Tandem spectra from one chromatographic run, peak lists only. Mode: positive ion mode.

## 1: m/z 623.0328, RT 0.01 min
mz,intensity
623.0317,645
559.0120,124
558.0161,533
541.0073,172
540.0085,1000
495.9953,148
477.9912,213
475.9947,228
455.9893,325
415.9774,119
413.9747,144
393.9767,204
353.9549,151
351.9620,174
331.9568,130
274.9328,125
269.9364,119
247.9377,184

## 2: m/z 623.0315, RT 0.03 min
mz,intensity
623.0312,1000
602.0270,124
558.0145,204
540.0071,850
477.9912,354
475.9971,459
455.9847,201
438.0055,119
416.9841,128
415.9731,228
413.9764,153
393.9788,196
353.9515,145
333.9468,130
332.9334,131
291.9384,225
290.9297,124
289.9435,115

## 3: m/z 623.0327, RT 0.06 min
mz,intensity
623.0311,1000
602.0235,131
558.0173,638
541.0048,120
540.0093,947
477.9909,385
475.9971,316
455.9875,221
415.9682,149
413.9754,225
393.9732,168
352.9380,99
351.9593,144
333.9503,105
331.9571,173
289.9365,168
288.9426,98
274.9297,123

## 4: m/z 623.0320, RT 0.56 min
mz,intensity
623.0307,1000
559.0299,107
558.0165,200
540.0067,561
477.9907,208
475.9953,146
455.9926,194
415.9731,216
414.9809,133
413.9904,102
395.9711,108
393.9652,215
374.9660,105
354.9323,101
351.9677,99
329.9553,143
247.9512,99
229.9537,114

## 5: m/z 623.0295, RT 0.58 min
mz,intensity
623.0324,1000
558.0098,318
541.0092,156
540.0024,982
478.9800,132
477.9926,236
476.9969,175
475.9966,143
455.9832,268
416.9551,148
415.9717,150
413.9709,440
393.9698,267
353.9536,136
331.9577,125
314.2094,132
289.9419,250
144.0088,188

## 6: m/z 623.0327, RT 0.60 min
mz,intensity
623.0301,1000
558.0162,250
540.0071,695
519.9995,84
477.9876,269
477.0546,97
475.9893,258
455.9864,176
415.9707,259
393.9732,160
391.9719,88
354.9412,81
351.9602,145
349.9539,91
332.9954,81
331.9564,93
247.9331,123
238.0756,84

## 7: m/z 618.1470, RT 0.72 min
mz,intensity
618.1442,1000
573.1262,402
558.0195,701
547.1627,333
544.1839,402
540.0086,761
477.9879,489
475.9890,398
462.1419,572
458.1452,333
432.0461,402
415.9576,322
414.0377,511
399.1130,526
354.9512,409
344.0614,473
247.1096,769
187.1071,390

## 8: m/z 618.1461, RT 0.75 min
mz,intensity
618.1476,418
616.2970,502
572.1346,493
558.0085,578
540.0062,1000
462.1432,681
415.0483,488
414.0329,784
398.1298,437
393.9780,460
370.1781,544
361.0656,512
333.9580,413
325.0443,544
323.1739,596
308.0448,484
248.1237,432
247.1107,930

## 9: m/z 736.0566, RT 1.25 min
mz,intensity
665.5727,91
648.3061,100
645.9092,91
645.0104,427
644.6519,114
644.0123,1000
642.3423,107
623.0277,100
608.8492,107
563.9646,91
499.9531,114
479.9558,105
461.7581,93
455.9671,91
432.7917,91
272.7871,130
185.0140,100
115.0399,91

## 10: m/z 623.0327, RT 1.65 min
mz,intensity
623.0329,949
558.0124,468
546.3957,151
540.9990,202
540.0080,1000
477.9870,458
475.9936,359
457.9851,153
455.9900,503
434.0080,180
415.9707,198
413.9763,194
393.9693,196
333.9510,202
331.9516,142
271.9273,161
256.1532,148
123.0153,163

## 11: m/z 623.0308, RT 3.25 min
mz,intensity
623.0318,1000
559.1449,82
555.3112,85
540.0054,366
530.1298,93
416.2412,94
413.2396,709
402.2234,84
316.1895,90
308.1921,82
292.0187,97
212.1070,88
211.1430,114
204.1038,120
186.1186,82
183.1474,98
173.0935,90
127.0921,113

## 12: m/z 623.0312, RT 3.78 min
mz,intensity
623.0308,1000
558.0191,340
541.0100,382
540.0054,817
477.9872,397
475.9972,431
415.9709,198
405.2167,251
395.9655,354
393.9618,180
333.9445,204
289.1385,210
288.9289,172
286.1073,182
258.1483,188
204.9766,225
125.9896,263
84.0463,188

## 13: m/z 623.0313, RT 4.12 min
mz,intensity
623.0292,1000
559.0350,188
558.0177,252
541.0058,192
540.0082,960
515.1426,161
477.9890,283
475.9919,419
457.0034,184
456.0626,159
415.9695,351
413.9740,167
353.9578,165
351.9538,216
331.9544,169
289.9469,165
268.9850,199
184.1738,163

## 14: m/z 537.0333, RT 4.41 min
mz,intensity
537.0303,250
535.0316,765
461.0375,172
442.1791,138
426.8523,127
411.2474,144
381.0102,127
349.9912,254
348.9771,1000
347.9663,305
330.1327,125
311.9732,328
302.9880,525
293.9607,290
263.1388,133
188.0720,549
167.9822,127
142.0640,159

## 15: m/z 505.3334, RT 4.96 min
mz,intensity
505.3359,1000
413.1082,149
387.1960,131
381.0494,166
373.2053,106
341.2331,101
339.2751,166
337.2079,161
331.0831,94
300.0080,97
260.1231,124
244.1534,133
242.9342,108
229.0383,90
227.0062,168
225.0397,145
211.0604,122
112.1142,94

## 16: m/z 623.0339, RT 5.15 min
mz,intensity
623.0297,1000
558.0162,480
540.0090,719
478.9849,274
478.0544,182
477.9913,161
475.9951,191
455.9949,129
427.9913,143
415.9763,124
413.9727,167
364.0837,126
359.0377,126
331.9515,176
330.9603,158
146.0078,131
123.0396,133
115.9007,122

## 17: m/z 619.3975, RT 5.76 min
mz,intensity
558.0216,656
540.9985,463
540.0096,1000
477.9860,361
475.9945,740
415.9729,647
393.9751,520
354.9460,308
353.9547,520
334.9464,295
332.0495,335
291.2076,286
282.2775,291
233.1753,339
205.1162,335
168.0132,304
164.9278,286
135.0312,375

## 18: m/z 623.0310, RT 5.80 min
mz,intensity
623.0327,981
558.0577,226
558.0194,258
541.0105,203
540.0056,1000
478.0453,165
477.9871,347
476.0226,165
475.9906,249
455.9820,224
433.9870,184
393.9791,199
352.0209,195
324.2964,197
290.9365,175
285.1805,144
283.2848,235
282.2784,585

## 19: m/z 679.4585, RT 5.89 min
mz,intensity
679.4573,1000
641.1576,104
622.0195,114
558.1155,97
511.0627,129
491.1638,100
476.9025,100
473.0727,121
429.1678,110
414.7741,114
390.2184,114
343.1264,97
318.1647,104
304.2542,104
294.9950,119
284.0534,93
251.1603,100
232.8383,129

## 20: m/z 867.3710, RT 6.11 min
mz,intensity
830.3059,40
606.5552,40
604.5447,52
456.1684,93
455.2792,50
455.1676,142
454.2563,52
454.1700,402
453.2485,43
453.1685,1000
442.1209,49
438.1951,51
437.1980,47
423.1194,49
416.1521,41
274.9613,42
151.0050,41
115.0334,46

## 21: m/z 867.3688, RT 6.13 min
mz,intensity
688.2286,43
686.6025,36
603.5441,36
482.8161,52
457.1784,36
455.1691,247
454.8464,36
454.1640,239
453.7236,40
453.1648,1000
438.1977,123
437.1915,107
428.1306,50
418.1738,43
336.8917,37
216.0070,45
116.0697,50
86.0979,57

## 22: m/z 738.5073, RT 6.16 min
mz,intensity
738.5056,1000
708.7495,272
700.0391,292
644.0202,391
582.2422,218
563.0959,239
518.5007,218
489.0125,251
458.1256,226
445.9539,222
439.2001,239
438.1997,498
437.2032,827
407.0501,222
323.2379,239
306.9582,276
226.1325,235
115.0377,214

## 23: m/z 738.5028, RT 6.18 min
mz,intensity
738.5056,1000
715.9652,295
654.9533,376
646.0353,318
496.2675,278
465.2716,301
443.2756,341
438.1913,642
437.1935,636
427.8762,324
348.9287,295
329.0176,301
309.7963,278
266.0591,376
246.9133,278
171.0780,295
169.2136,410
115.0399,295

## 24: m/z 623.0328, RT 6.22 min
mz,intensity
623.0326,749
559.0255,213
558.0190,276
540.0056,1000
479.0149,173
477.9887,354
475.9985,394
457.9958,206
455.9913,342
415.9723,213
413.9734,181
393.9658,618
331.9558,289
290.9545,176
267.9427,181
264.8540,203
212.9155,158
210.0882,161

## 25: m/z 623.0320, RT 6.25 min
mz,intensity
623.0331,541
620.1572,122
585.3926,119
558.0208,253
540.0068,1000
477.9868,157
476.0913,138
475.9961,182
455.9808,432
393.9651,325
371.9680,113
336.9611,111
311.9514,140
291.9440,124
268.9915,111
250.0339,111
184.0740,117
155.0104,199

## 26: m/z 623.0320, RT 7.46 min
mz,intensity
623.0358,854
621.4305,162
617.1564,241
558.0156,173
541.0043,162
540.0090,1000
477.9939,288
476.9955,150
475.9970,211
455.9886,295
395.0045,148
393.9776,239
351.9614,180
310.3036,154
270.9252,154
269.9314,164
212.9185,148
176.9938,148

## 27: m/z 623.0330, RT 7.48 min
mz,intensity
623.0276,1000
619.4401,189
559.0184,227
558.0274,355
542.0090,192
540.0061,869
528.5523,206
484.3509,177
477.9917,517
475.9953,360
457.0201,215
455.9804,238
449.4702,177
415.9626,346
413.9835,250
319.2209,230
259.2070,221
145.0102,174

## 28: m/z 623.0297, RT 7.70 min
mz,intensity
623.0312,1000
620.4418,272
619.4340,318
558.0155,333
541.0184,260
540.0091,688
477.9928,361
475.9956,236
415.9855,272
396.9502,263
393.9674,349
384.7949,223
316.8754,226
311.9969,196
287.9430,214
244.9365,205
209.9498,199
184.0712,205

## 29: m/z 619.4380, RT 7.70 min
mz,intensity
619.4423,789
558.0292,360
540.0034,1000
501.9987,149
494.0006,154
477.9873,368
457.9931,157
455.9772,244
397.3186,165
393.9685,208
352.0244,162
349.2401,146
288.9153,152
287.9509,182
250.9839,182
242.2961,152
125.9963,213
100.1390,208

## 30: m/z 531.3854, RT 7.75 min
mz,intensity
531.3870,1000
514.4077,94
473.3099,135
421.1549,100
415.0499,106
413.7630,125
385.2205,96
380.2737,100
379.1271,96
336.2537,100
334.8954,100
318.2217,102
302.1361,102
276.0865,137
241.0448,100
228.1247,137
140.0691,96
112.1121,108

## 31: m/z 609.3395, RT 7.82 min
mz,intensity
609.3383,1000
575.3171,99
467.3648,95
456.3104,97
384.1014,97
344.2212,104
321.2434,121
313.2695,108
296.1230,146
276.1558,121
265.1670,110
229.1405,103
212.2432,114
168.0132,95
155.0079,117
133.0868,112
126.1370,93
86.0961,143

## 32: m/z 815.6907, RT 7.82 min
mz,intensity
815.6956,155
813.4849,86
795.6823,78
675.6208,84
611.0970,81
557.9188,78
553.2240,74
486.0934,66
379.2006,68
268.1185,65
241.0632,76
211.0546,74
185.0855,185
184.0720,1000
176.9832,69
146.9845,114
125.0143,65
80.9482,92

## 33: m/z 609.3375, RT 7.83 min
mz,intensity
609.3401,1000
469.3974,79
467.3721,75
450.3681,80
425.3959,90
423.1154,97
382.7431,77
365.1388,110
360.3344,72
351.2494,69
317.1973,72
277.2139,85
275.9643,71
238.8616,72
208.1021,72
184.0753,93
111.0769,76
70.9039,76

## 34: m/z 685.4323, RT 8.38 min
mz,intensity
685.4364,84
665.5198,109
644.1709,81
547.4641,90
497.2575,100
483.2177,84
392.9876,92
357.2651,90
354.2680,329
353.2659,1000
351.2415,78
237.2296,133
209.0836,89
203.0542,83
184.0799,101
138.0506,98
130.0559,90
89.0631,119

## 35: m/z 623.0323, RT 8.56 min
mz,intensity
623.0303,1000
619.3806,188
560.0010,211
540.0051,803
536.4144,188
491.2745,185
477.9955,342
455.9895,202
415.9796,289
395.1546,229
393.9718,205
374.0314,188
229.9178,211
212.9243,238
188.1200,232
186.9658,188
176.1037,232
155.0130,217

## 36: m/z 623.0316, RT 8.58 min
mz,intensity
623.0302,1000
579.4773,270
541.0093,397
540.0045,860
477.9930,321
477.0069,238
475.9914,341
455.9902,317
414.0135,254
398.9966,262
289.9347,448
264.2657,230
255.1201,258
247.9354,238
196.0512,258
184.0764,258
177.1656,254
125.9941,246

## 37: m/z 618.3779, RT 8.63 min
mz,intensity
616.5706,597
598.4070,451
567.6002,444
558.0146,417
540.0038,1000
459.0493,431
413.9793,535
367.2577,403
291.9476,465
268.9851,410
264.2657,431
184.0687,444
175.1290,444
175.0738,444
137.0614,694
109.0623,479
95.0843,486
80.9464,493

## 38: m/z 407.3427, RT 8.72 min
mz,intensity
407.3399,1000
392.3780,102
360.3159,119
320.9940,91
265.2638,104
223.0879,127
218.1689,93
196.0961,106
195.0675,117
185.0735,89
184.0727,418
182.0840,193
166.0634,104
149.0282,108
133.1026,91
125.0077,95
104.1085,117
97.0874,102

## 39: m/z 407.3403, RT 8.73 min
mz,intensity
407.3418,1000
350.1995,59
346.7855,59
265.2650,118
264.2682,135
262.2466,83
237.1411,60
209.1156,65
184.0744,187
182.0839,109
164.9916,70
159.0909,62
155.0104,59
125.0054,158
109.1017,77
105.0761,64
93.0694,74
81.0681,75

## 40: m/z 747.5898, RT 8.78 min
mz,intensity
747.6002,140
607.5589,96
606.5487,207
605.5486,665
605.4252,98
604.5333,101
603.5388,349
578.5215,126
462.0955,113
339.2888,165
330.2917,95
313.2692,110
308.2928,130
265.2500,173
204.0899,112
185.0767,129
184.0736,1000
135.1214,98

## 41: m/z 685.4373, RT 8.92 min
mz,intensity
685.4316,1000
683.4655,87
641.4250,81
595.3229,91
591.3815,129
547.4813,112
498.2827,79
496.2613,79
489.3112,81
399.0722,82
367.3604,91
352.7897,79
286.8311,88
234.1811,78
209.9327,94
185.0733,82
184.0731,535
89.0632,103

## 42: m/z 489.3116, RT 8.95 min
mz,intensity
489.3126,1000
487.3963,131
487.3653,193
487.1810,143
475.2981,122
444.3641,139
417.3330,141
411.3163,129
407.2745,110
375.3280,143
359.1149,131
303.0905,136
233.1116,110
201.0500,141
184.0768,129
136.0750,115
120.0808,171
111.1166,139

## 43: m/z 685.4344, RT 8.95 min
mz,intensity
685.4352,1000
609.4031,85
351.2866,84
337.2678,83
319.2580,74
300.2835,80
291.2313,77
264.8605,93
246.0798,81
184.0732,788
168.0648,76
157.1225,92
150.0855,84
149.1275,81
135.1352,77
133.0611,92
95.0591,95
88.8720,81

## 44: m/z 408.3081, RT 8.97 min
mz,intensity
266.1711,525
251.1827,374
250.1782,1000
244.9990,397
236.1657,458
193.1412,324
192.1356,391
184.0744,430
182.0832,508
178.1240,626
169.0714,341
165.1066,324
164.1043,681
151.1003,296
150.0880,302
136.0688,319
124.9943,380
122.0560,319

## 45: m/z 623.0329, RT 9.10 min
mz,intensity
623.0323,1000
621.3667,179
578.3640,176
558.0152,260
541.0195,241
540.0013,824
477.9956,225
476.0000,380
433.2261,176
393.9746,184
320.2573,182
309.9469,171
288.9936,195
264.2666,409
246.9165,244
184.0738,480
168.1163,171
105.0660,176

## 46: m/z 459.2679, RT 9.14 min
mz,intensity
457.3300,102
405.2071,108
404.2016,132
403.2094,280
356.2292,111
347.1383,180
293.1681,137
292.0867,135
291.0778,1000
285.1738,111
240.2337,104
224.0775,111
220.0754,121
216.1766,113
185.0733,121
172.9915,121
149.1299,106
85.0626,108

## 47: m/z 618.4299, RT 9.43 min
mz,intensity
616.5889,338
616.5444,408
615.5737,1000
598.9763,401
560.4999,380
558.0178,430
540.0129,338
539.1667,394
520.7392,465
479.4104,444
279.1736,331
264.2704,331
210.1749,338
175.1347,359
175.0923,451
168.0056,458
99.0817,331
87.0432,373

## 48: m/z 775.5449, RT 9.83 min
mz,intensity
773.6061,193
772.5351,240
634.5877,198
631.5603,264
603.4042,227
308.7541,201
273.1840,501
247.1146,232
244.1673,190
233.1739,1000
215.1512,499
186.1225,443
184.0723,797
175.1322,433
172.0411,214
118.0983,303
117.0904,955
87.0839,201

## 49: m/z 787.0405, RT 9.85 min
mz,intensity
787.0323,82
785.5283,70
784.5647,92
783.5689,68
663.4290,67
605.5480,66
302.2095,70
291.2211,70
244.1689,178
233.1731,88
215.1415,138
194.9976,64
186.1210,105
185.0800,97
184.0729,1000
157.1011,152
124.0890,74
117.0927,147

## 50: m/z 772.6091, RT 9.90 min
mz,intensity
772.6200,139
756.5666,168
675.6365,201
673.6133,114
631.5715,218
390.2381,114
369.3593,112
331.9406,124
306.2802,119
291.2141,114
233.1730,163
185.0824,175
184.0739,1000
175.1345,185
159.1058,120
117.0888,523
115.0824,125
88.0455,124

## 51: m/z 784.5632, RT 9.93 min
mz,intensity
784.5735,108
782.5646,456
780.5477,142
779.8093,103
687.6270,107
492.3674,91
349.2514,132
274.1936,95
273.1830,189
244.1628,153
233.1752,125
215.1781,83
195.0018,108
186.1240,87
184.0726,1000
175.1306,128
117.0908,244
115.0750,154

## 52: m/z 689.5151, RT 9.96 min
mz,intensity
689.5140,1000
687.4504,91
686.4380,100
685.4241,90
552.5037,104
551.5052,271
407.2423,70
373.3464,69
367.2876,151
333.0644,74
284.9421,92
207.9987,70
175.1394,82
157.1187,81
142.0286,68
137.1371,73
123.1233,70
117.0892,69

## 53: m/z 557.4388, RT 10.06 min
mz,intensity
557.4360,1000
555.4219,119
553.9679,87
507.4925,95
457.2791,79
441.2893,87
413.2619,84
410.1964,79
277.1677,93
266.2763,87
256.1374,93
223.0581,82
221.2567,107
178.1222,85
132.1044,109
131.0396,87
95.0868,93
88.0475,93

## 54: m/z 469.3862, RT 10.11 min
mz,intensity
469.3866,1000
452.3402,89
450.3385,78
385.3381,85
367.3299,87
341.2807,93
319.2984,85
318.7822,84
278.0518,89
275.1459,80
274.1049,77
251.1195,98
249.1107,89
240.9707,77
193.1535,96
183.1179,85
181.9523,91
123.1123,101

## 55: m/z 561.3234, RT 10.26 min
mz,intensity
561.3240,355
559.5103,289
559.3862,292
558.4525,106
515.3124,158
419.1059,129
327.3344,322
310.3105,713
309.3260,256
299.3077,168
283.2773,96
282.2782,1000
281.2968,421
198.8672,107
149.8398,116
96.9269,109
95.0863,101
85.0646,116

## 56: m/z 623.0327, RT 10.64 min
mz,intensity
623.0298,715
621.3525,168
620.3751,126
619.3621,134
604.6001,132
558.0212,179
540.0080,225
477.9901,303
455.9927,311
397.3116,126
393.9794,139
283.2941,135
282.2757,162
266.2766,168
265.2746,195
264.2697,1000
247.9315,120
186.9796,130

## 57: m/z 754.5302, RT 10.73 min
mz,intensity
754.5287,91
711.4977,121
613.5024,73
573.5552,69
558.5538,89
551.5085,73
549.2299,75
454.1819,74
338.2766,79
203.1277,76
185.0791,73
184.0735,1000
177.1184,68
164.0099,134
146.9847,65
136.1216,79
127.1461,78
104.1045,96

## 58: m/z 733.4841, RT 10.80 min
mz,intensity
733.4879,189
731.5586,198
619.5236,276
615.4845,182
592.5314,446
591.5279,741
576.5143,156
371.2480,269
243.0766,160
235.1555,158
215.1635,144
184.0720,1000
183.9769,158
173.1170,167
165.1601,144
157.1220,271
107.9688,177
100.0814,177

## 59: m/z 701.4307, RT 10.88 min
mz,intensity
701.4315,792
699.5137,122
520.5097,166
504.5193,98
502.5056,155
290.1233,114
282.2759,98
265.3139,95
265.2657,145
264.2682,533
202.8310,91
184.1032,250
184.0728,1000
173.0780,178
120.9670,134
117.0894,92
114.1079,103
104.1044,114

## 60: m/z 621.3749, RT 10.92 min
mz,intensity
619.4343,363
619.3669,476
618.5826,237
603.3468,158
575.7693,156
573.3649,198
553.3840,390
540.0068,371
477.9824,151
475.9867,173
381.3204,209
362.3015,360
315.1715,141
314.1813,196
313.1792,1000
282.2743,258
264.2682,309
254.2474,143

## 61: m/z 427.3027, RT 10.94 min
mz,intensity
427.3018,1000
425.3627,113
408.2737,131
386.2898,92
369.3516,99
366.3587,96
327.2670,92
311.2951,207
302.9761,122
200.2006,115
189.0097,96
182.1882,122
177.1127,143
155.0722,110
151.1490,99
143.1227,103
135.9706,134
90.9756,143

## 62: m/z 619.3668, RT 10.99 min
mz,intensity
619.3660,1000
616.5581,397
540.0049,833
477.9817,248
475.9834,202
449.2174,216
414.9771,199
393.9702,245
350.3113,220
331.9482,298
313.1763,472
290.0081,213
282.2780,199
265.2783,234
264.2670,613
262.2467,323
251.1292,206
233.0692,216

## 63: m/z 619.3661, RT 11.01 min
mz,intensity
619.3702,1000
617.3923,239
600.5641,260
596.1974,289
574.3698,364
558.0042,247
540.0078,523
477.9894,297
455.9843,239
415.9831,243
353.9487,268
287.9438,284
283.2845,276
279.7654,331
264.2710,757
259.1306,230
133.1095,251
98.0713,230

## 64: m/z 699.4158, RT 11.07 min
mz,intensity
699.4163,1000
679.4453,101
634.4169,99
631.4863,118
544.9800,165
534.4508,101
481.3025,112
480.9973,98
265.2589,98
264.2689,161
226.9585,130
200.1279,136
184.0732,485
168.0830,136
151.1493,107
151.0760,110
101.0584,128
86.0944,107

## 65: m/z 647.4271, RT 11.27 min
mz,intensity
647.4308,458
645.5207,107
645.4077,92
632.6288,167
479.2408,103
377.1707,92
283.2764,141
282.2826,232
265.2687,432
264.2706,1000
211.0948,100
147.1217,90
135.1189,100
97.1029,94
83.0687,97
82.9455,118
79.0616,108
54.0850,94

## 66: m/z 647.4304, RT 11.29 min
mz,intensity
647.4337,304
520.2626,107
309.1244,111
283.2859,111
282.2755,280
278.2424,102
269.3045,111
265.2683,262
264.2698,1000
262.2509,206
252.2701,200
198.8584,98
195.1727,112
191.9507,100
117.9576,102
115.0781,118
110.0984,107
77.9345,111

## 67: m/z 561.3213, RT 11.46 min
mz,intensity
561.3185,561
559.5806,97
559.5130,402
559.4533,89
559.3814,1000
515.3173,166
462.3371,123
457.2817,91
400.9315,91
392.9709,103
282.2800,186
264.2646,97
236.1251,125
208.8940,95
143.0130,105
137.1503,93
109.0971,143
81.0714,113

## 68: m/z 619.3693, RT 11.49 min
mz,intensity
619.3649,1000
578.1380,242
559.5136,273
558.0687,273
540.0162,229
478.9668,233
475.9393,238
437.2313,260
416.0260,273
415.9895,359
357.1676,251
282.2802,265
265.2699,224
264.2701,888
262.2495,386
136.0656,287
117.0956,242
96.0788,350

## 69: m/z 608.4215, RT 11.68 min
mz,intensity
608.4227,1000
606.3790,171
605.4907,180
591.5411,118
591.5024,149
563.5488,147
543.9960,122
425.9209,142
369.3253,131
353.2791,202
323.0055,113
319.2190,144
299.3129,153
261.1609,144
233.9166,129
203.1237,151
175.1317,116
148.9382,160

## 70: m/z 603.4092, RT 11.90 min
mz,intensity
603.4128,1000
601.4365,180
601.3877,142
601.1147,172
600.3498,142
596.6053,140
588.5581,140
586.5777,140
569.5446,145
562.3989,151
466.9975,160
465.4094,145
350.3081,172
308.1614,169
266.9778,148
207.1028,172
189.0184,148
156.1389,174

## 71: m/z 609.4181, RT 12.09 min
mz,intensity
609.4229,1000
607.2741,116
606.6599,123
571.2307,113
570.8459,144
565.5673,116
492.8943,107
479.2704,113
474.3207,155
452.8070,107
333.8533,127
320.2152,118
268.2659,125
242.2755,100
240.9591,139
227.7442,100
204.1273,162
203.1259,261

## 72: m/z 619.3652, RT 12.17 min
mz,intensity
619.3694,1000
617.4611,137
577.0003,109
573.3605,229
558.0198,189
540.0006,175
490.2913,134
457.9798,104
434.4129,170
415.9767,109
283.2864,151
280.2633,167
265.2678,130
264.2678,222
253.1391,139
157.1185,113
101.0580,132
90.9774,141

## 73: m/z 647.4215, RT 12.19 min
mz,intensity
632.6984,150
630.6064,179
585.5260,113
516.0171,115
388.2373,105
363.3168,120
342.1949,116
319.2152,141
292.2219,104
282.2765,192
264.2681,1000
264.1974,107
244.1682,124
215.1427,165
203.1248,105
186.1320,128
157.1021,148
117.0890,135

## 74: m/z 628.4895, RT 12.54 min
mz,intensity
626.3093,90
625.6202,84
625.3369,105
567.0276,76
565.7219,84
563.5161,82
562.5869,79
562.5013,157
561.8657,101
561.5971,85
561.5080,450
560.5020,1000
411.1392,81
391.2171,79
326.2435,96
257.1438,82
198.0383,79
110.0423,121

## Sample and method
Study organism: Homo sapiens
Mass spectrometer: maXis
Study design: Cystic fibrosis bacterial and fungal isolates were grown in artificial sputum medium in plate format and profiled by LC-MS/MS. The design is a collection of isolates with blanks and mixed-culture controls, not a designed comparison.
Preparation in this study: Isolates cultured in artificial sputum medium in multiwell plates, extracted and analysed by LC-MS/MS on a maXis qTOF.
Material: culture
Medium: artificial sputum medium
Project: CF Strains ASM Media
